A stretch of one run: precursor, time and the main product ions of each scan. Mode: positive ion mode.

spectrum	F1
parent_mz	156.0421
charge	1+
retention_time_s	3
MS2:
72.938 / 55; 73.938 / 4;
74.097 / 18; 74.938 / 3;
90.948 / 26; 92.948 / 2;
96.969 / 2; 108.958 / 5;
113.964 / 83; 114.965 / 7;
115.964 / 11; 121.039 / 2;
130.063 / 12; 131.974 / 55;
132.958 / 2; 132.976 / 6;
133.975 / 4; 146.961 / 2;
156.042 / 100

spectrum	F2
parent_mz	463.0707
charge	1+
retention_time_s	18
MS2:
143.019 / 4; 169.034 / 4;
180.974 / 11; 185.029 / 5;
197.029 / 4; 198.985 / 100;
199.987 / 7; 203.039 / 4;
210.985 / 4; 215.040 / 3;
216.996 / 25; 222.001 / 4;
227.040 / 4; 228.996 / 14;
234.985 / 6; 240.996 / 31;
245.050 / 21; 252.995 / 4;
259.006 / 18; 263.061 / 13;
283.006 / 21; 301.016 / 31;
302.019 / 4; 305.072 / 4;
319.026 / 5; 343.027 / 31;
344.028 / 3; 463.070 / 6

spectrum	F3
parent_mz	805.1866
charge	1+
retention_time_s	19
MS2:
101.003 / 4; 180.975 / 10;
198.985 / 100; 216.996 / 26;
217.997 / 5; 228.996 / 24;
230.001 / 5; 234.986 / 5;
240.996 / 53; 241.997 / 6;
245.051 / 12; 246.051 / 4;
247.008 / 6; 252.996 / 7;
259.006 / 32; 263.061 / 10;
283.006 / 25; 301.016 / 65;
302.018 / 10; 319.025 / 11;
343.027 / 28; 463.069 / 70;
464.069 / 4; 755.544 / 4

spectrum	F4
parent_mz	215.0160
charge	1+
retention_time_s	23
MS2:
70.066 / 19; 167.216 / 5;
183.050 / 12; 204.762 / 6;
215.016 / 100

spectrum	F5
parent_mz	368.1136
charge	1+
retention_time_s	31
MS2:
56.023 / 15; 119.968 / 20;
130.967 / 17; 166.197 / 22;
185.043 / 36; 187.047 / 40;
203.053 / 88; 204.056 / 49;
205.057 / 69; 215.831 / 21;
269.959 / 25; 326.295 / 25;
368.113 / 100

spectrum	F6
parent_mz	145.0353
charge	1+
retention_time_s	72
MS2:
69.034 / 2; 71.050 / 3;
84.960 / 10; 85.029 / 4;
97.008 / 8; 99.044 / 8;
102.970 / 3; 121.966 / 5;
122.019 / 100; 127.039 / 2;
145.036 / 4

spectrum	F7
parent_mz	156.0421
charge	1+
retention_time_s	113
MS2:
56.965 / 5; 72.938 / 74;
73.938 / 3; 74.097 / 18;
74.938 / 6; 76.983 / 2;
90.948 / 28; 91.948 / 3;
92.949 / 3; 108.959 / 6;
113.964 / 100; 114.967 / 7;
115.964 / 18; 126.955 / 2;
130.063 / 8; 131.974 / 58;
132.958 / 3; 133.974 / 7;
156.042 / 98

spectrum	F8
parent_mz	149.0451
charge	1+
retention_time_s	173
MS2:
67.935 / 5; 71.930 / 4;
73.047 / 14; 75.027 / 9;
89.940 / 11; 90.904 / 7;
91.058 / 43; 93.037 / 23;
97.008 / 6; 99.004 / 3;
107.951 / 15; 107.973 / 4;
116.967 / 5; 121.029 / 6;
122.020 / 19; 125.961 / 23;
130.029 / 10; 130.967 / 18;
132.004 / 4; 149.045 / 100

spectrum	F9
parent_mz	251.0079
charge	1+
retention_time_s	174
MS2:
56.070 / 5; 56.965 / 5;
84.960 / 7; 213.189 / 8;
223.013 / 73; 224.992 / 30;
225.044 / 7; 227.034 / 33;
229.031 / 31; 231.009 / 19;
241.023 / 100; 243.004 / 39;
244.004 / 7; 251.007 / 10

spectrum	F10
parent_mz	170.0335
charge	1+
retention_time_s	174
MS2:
67.019 / 17; 68.090 / 17;
83.056 / 16; 88.953 / 22;
89.071 / 22; 97.008 / 27;
109.065 / 27; 110.917 / 20;
111.094 / 16; 120.024 / 22;
123.966 / 24; 130.008 / 25;
146.982 / 52; 148.019 / 78;
151.024 / 44; 151.041 / 45;
167.055 / 21; 170.035 / 100

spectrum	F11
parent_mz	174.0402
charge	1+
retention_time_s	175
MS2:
67.934 / 8; 102.059 / 8;
122.020 / 22; 150.014 / 41;
150.973 / 18; 151.937 / 26;
168.984 / 100; 169.035 / 83

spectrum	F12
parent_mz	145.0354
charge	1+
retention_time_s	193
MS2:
84.960 / 11; 97.008 / 10;
102.971 / 2; 121.966 / 5;
122.019 / 100; 145.035 / 5

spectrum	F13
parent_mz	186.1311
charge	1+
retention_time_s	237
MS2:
61.011 / 27; 75.027 / 25;
79.022 / 83; 79.025 / 14;
84.960 / 52; 93.037 / 65;
95.016 / 38; 107.052 / 16;
135.008 / 21; 136.117 / 14;
145.104 / 36; 163.115 / 100;
180.911 / 15

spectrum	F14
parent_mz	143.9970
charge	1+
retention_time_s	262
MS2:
56.966 / 4; 79.018 / 5;
84.960 / 49; 88.024 / 6;
97.008 / 11; 102.971 / 14;
120.024 / 12; 120.981 / 8;
121.966 / 7; 122.019 / 100;
134.012 / 2

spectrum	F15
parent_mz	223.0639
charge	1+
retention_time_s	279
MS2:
57.974 / 2; 73.047 / 5;
91.058 / 11; 176.893 / 2;
176.981 / 15; 199.997 / 19;
206.202 / 3; 207.032 / 11;
208.034 / 3; 209.012 / 6;
223.064 / 100

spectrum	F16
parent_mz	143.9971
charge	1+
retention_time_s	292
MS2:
56.966 / 5; 60.958 / 2;
78.998 / 2; 79.018 / 18;
84.960 / 52; 88.024 / 18;
97.008 / 9; 102.971 / 14;
104.009 / 2; 120.024 / 12;
120.981 / 7; 121.966 / 11;
122.019 / 100; 134.013 / 3

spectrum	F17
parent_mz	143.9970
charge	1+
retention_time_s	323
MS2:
56.966 / 6; 60.958 / 4;
62.930 / 3; 70.013 / 2;
78.998 / 2; 79.018 / 29;
84.960 / 55; 88.024 / 31;
97.008 / 9; 102.971 / 14;
120.024 / 10; 120.981 / 8;
121.966 / 15; 122.019 / 100;
134.012 / 3

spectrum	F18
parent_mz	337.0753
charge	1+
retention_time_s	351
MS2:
50.899 / 3; 67.055 / 4;
81.071 / 5; 199.001 / 4;
210.763 / 4; 260.895 / 4;
337.074 / 100

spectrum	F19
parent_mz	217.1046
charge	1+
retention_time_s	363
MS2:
80.949 / 7; 92.054 / 6;
157.014 / 5; 157.026 / 14;
158.944 / 6; 159.036 / 5;
217.104 / 100

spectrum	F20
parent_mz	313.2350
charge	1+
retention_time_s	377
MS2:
57.071 / 13; 67.030 / 4;
71.086 / 14; 75.079 / 5;
91.895 / 4; 192.911 / 7;
193.170 / 5; 219.785 / 5;
272.919 / 5; 295.759 / 6;
313.236 / 100

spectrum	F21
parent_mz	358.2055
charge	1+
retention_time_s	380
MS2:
50.072 / 5; 58.990 / 6;
100.871 / 5; 136.988 / 6;
142.075 / 5; 317.178 / 33;
335.189 / 100; 336.191 / 8;
353.201 / 23

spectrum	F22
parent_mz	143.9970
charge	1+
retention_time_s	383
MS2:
56.966 / 15; 60.958 / 3;
62.930 / 8; 70.013 / 9;
79.018 / 100; 81.015 / 4;
84.960 / 81; 88.024 / 76;
90.020 / 3; 97.008 / 5;
97.029 / 4; 99.044 / 2;
102.971 / 18; 116.002 / 3;
120.024 / 5; 120.965 / 3;
120.981 / 13; 121.966 / 37;
122.019 / 62; 127.039 / 3;
134.012 / 5; 143.996 / 2

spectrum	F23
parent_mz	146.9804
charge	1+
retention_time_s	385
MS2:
56.966 / 9; 63.943 / 6;
64.928 / 16; 69.905 / 5;
102.989 / 9; 104.908 / 7;
122.020 / 12; 123.965 / 100;
124.015 / 75; 130.029 / 14;
141.946 / 7

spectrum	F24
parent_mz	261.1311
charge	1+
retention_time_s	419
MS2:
89.957 / 8; 92.990 / 8;
121.102 / 8; 243.211 / 9;
261.131 / 100

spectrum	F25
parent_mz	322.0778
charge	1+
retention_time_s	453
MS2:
129.013 / 6; 281.051 / 14;
283.031 / 14; 299.062 / 100;
300.063 / 16

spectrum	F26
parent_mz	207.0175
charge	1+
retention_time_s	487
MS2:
84.960 / 4; 115.964 / 100;
116.972 / 6; 133.975 / 48;
148.087 / 3; 156.991 / 8;
165.113 / 5; 165.990 / 9;
166.098 / 2; 184.002 / 16

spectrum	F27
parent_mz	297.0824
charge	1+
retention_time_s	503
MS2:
87.900 / 25; 91.058 / 43;
112.066 / 25; 117.914 / 23;
256.264 / 53; 256.803 / 26;
283.030 / 100

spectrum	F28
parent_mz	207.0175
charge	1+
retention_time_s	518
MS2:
115.964 / 100; 116.972 / 7;
124.087 / 2; 133.975 / 49;
156.990 / 9; 165.113 / 6;
165.991 / 6; 166.097 / 3;
184.001 / 19

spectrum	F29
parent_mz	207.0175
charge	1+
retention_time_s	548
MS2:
115.964 / 100; 116.973 / 5;
124.087 / 2; 133.975 / 49;
148.087 / 3; 156.991 / 6;
165.114 / 7; 165.991 / 7;
166.097 / 4; 184.002 / 16

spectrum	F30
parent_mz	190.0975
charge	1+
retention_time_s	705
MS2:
66.985 / 7; 80.072 / 7;
107.061 / 43; 108.056 / 9;
125.071 / 15; 134.000 / 7;
134.015 / 6; 148.087 / 32;
149.081 / 13; 172.087 / 14;
190.096 / 100

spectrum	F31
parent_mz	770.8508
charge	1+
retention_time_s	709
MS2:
79.079 / 4; 90.977 / 49;
158.964 / 50; 226.952 / 100;
353.301 / 6; 362.927 / 15;
387.336 / 8

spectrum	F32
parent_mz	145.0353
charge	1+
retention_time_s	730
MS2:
62.930 / 3; 84.960 / 10;
97.008 / 9; 102.971 / 2;
121.966 / 18; 122.019 / 100;
145.035 / 5

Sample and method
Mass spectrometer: Q Exactive
Preparation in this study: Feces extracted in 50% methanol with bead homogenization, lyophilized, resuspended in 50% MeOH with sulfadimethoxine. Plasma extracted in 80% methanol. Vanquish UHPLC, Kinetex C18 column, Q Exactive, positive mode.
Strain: Sprague Dawley
Run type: medium control
Extract: methanol-water methanol-water (1:1)
Method: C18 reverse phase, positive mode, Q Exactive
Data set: ONR Primary - Stool and Plasma
Keywords: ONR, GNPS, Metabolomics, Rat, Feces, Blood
